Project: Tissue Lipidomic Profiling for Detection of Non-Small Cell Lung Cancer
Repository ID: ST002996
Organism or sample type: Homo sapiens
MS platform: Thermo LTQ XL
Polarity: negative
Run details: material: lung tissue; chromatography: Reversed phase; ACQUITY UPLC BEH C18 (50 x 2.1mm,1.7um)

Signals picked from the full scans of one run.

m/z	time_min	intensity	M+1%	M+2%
199.0917	3.61	4.1e4	-	-
535.4208	3.61	3.8e4	-	-
525.3914	3.61	3.3e4	-	-
197.9620	3.61	2.8e4	-	-
145.9981	3.63	5.3e5	-	-
121.0279	3.63	3.1e5	-	-
256.9544	3.63	6.9e4	-	-
127.0385	3.63	3.4e4	-	-
109.9979	3.63	2.8e4	-	-
595.3968	3.65	5.3e4	-	-
719.8883	3.65	4.7e4	-	-
577.4822	3.65	3.3e4	-	-
953.4759	3.65	3.0e4	-	-
138.0082	3.65	2.9e4	-	-
1123.6731	3.67	3.3e5	76	24
637.4312	3.67	1.4e5	59	-
885.4884	3.67	8.8e4	63	-
627.4028	3.67	7.6e4	44	-
754.5015	3.67	5.3e4	-	-
654.4213	3.67	3.6e4	-	-
782.5315	3.67	3.3e4	-	-
802.5592	3.67	2.7e4	-	-
762.5069	3.69	6.2e4	-	-
705.4188	3.69	5.7e4	-	-
560.4341	3.69	3.7e4	-	-
662.4760	3.71	2.3e5	31	-
741.4701	3.71	1.9e5	50	-
109.0391	3.71	6.7e4	-	-
819.5557	3.71	6.3e4	-	-
133.0392	3.71	5.4e4	-	-
548.4071	3.71	5.3e4	-	-
493.3888	3.71	5.2e4	-	-
407.1678	3.71	4.3e4	-	-
896.5448	3.71	4.0e4	-	-
790.5260	3.71	3.6e4	-	-
424.3295	3.71	3.4e4	-	-
739.5103	3.71	3.4e4	-	-
929.5175	3.73	1.6e5	72	21
938.6050	3.73	5.6e4	48	-
193.0858	3.73	4.6e4	-	-
556.4579	3.73	4.0e4	-	-
1057.0050	3.73	3.0e4	132	-
149.9818	3.73	2.7e4	-	-
133.0126	3.75	3.7e5	-	-
779.5544	3.75	2.2e5	56	-
604.4608	3.75	2.0e5	36	-
820.5682	3.75	1.3e5	44	-
572.4078	3.75	1.2e5	46	-
550.3868	3.75	7.6e4	-	-
555.4406	3.75	5.1e4	-	-
764.5213	3.75	5.1e4	-	-
743.5367	3.75	4.0e4	-	-
231.0149	3.75	3.1e4	-	-
367.3573	3.75	3.0e4	-	-
143.0343	3.75	2.7e4	-	-
789.1432	3.77	1.5e5	61	46
671.0987	3.77	1.5e5	54	43
744.1386	3.77	1.0e5	-	-
590.4448	3.77	7.8e4	-	-
1070.5159	3.77	7.0e4	-	-
522.3924	3.77	6.6e4	-	-
532.9241	3.77	5.5e4	-	-
753.4554	3.77	4.3e4	-	-
843.5547	3.77	4.1e4	-	-
159.1013	3.77	3.2e4	-	-
746.1371	3.77	3.1e4	-	-
179.0701	3.77	2.9e4	-	-
163.0387	3.77	2.8e4	-	-
923.5041	3.79	2.8e5	48	21
1149.6887	3.79	1.7e5	68	28
854.4965	3.79	1.6e5	-	-
367.2634	3.79	1.4e5	-	-
743.1381	3.79	1.2e5	-	-
720.4809	3.79	9.4e4	-	-
750.4820	3.79	3.3e4	-	-
693.5176	3.79	3.2e4	-	-
717.4707	3.81	2.3e5	42	12
1049.0097	3.81	2.1e5	83	-
818.5510	3.81	9.7e4	-	-
519.4043	3.81	6.6e4	50	-
240.0580	3.81	5.6e4	-	-
177.0180	3.81	3.7e4	-	-
139.0024	3.81	3.4e4	-	-
803.1955	3.83	3.4e5	65	55
239.0588	3.83	3.4e5	-	-
165.0394	3.83	2.4e5	-	-
493.3711	3.83	9.8e4	41	-
313.0779	3.83	7.6e4	-	-
149.0081	3.83	7.6e4	-	-
861.4884	3.83	6.7e4	49	-
1070.0141	3.83	6.3e4	-	-
611.4074	3.83	4.0e4	-	-
241.0557	3.83	3.8e4	-	-
567.4618	3.83	2.7e4	-	-
223.0274	3.84	1.9e5	-	-
134.8931	3.84	1.4e5	-	-
174.8596	3.84	7.3e4	-	-
179.0449	3.84	4.4e4	-	-
862.5808	3.84	4.4e4	-	-
705.5179	3.86	4.3e5	38	11
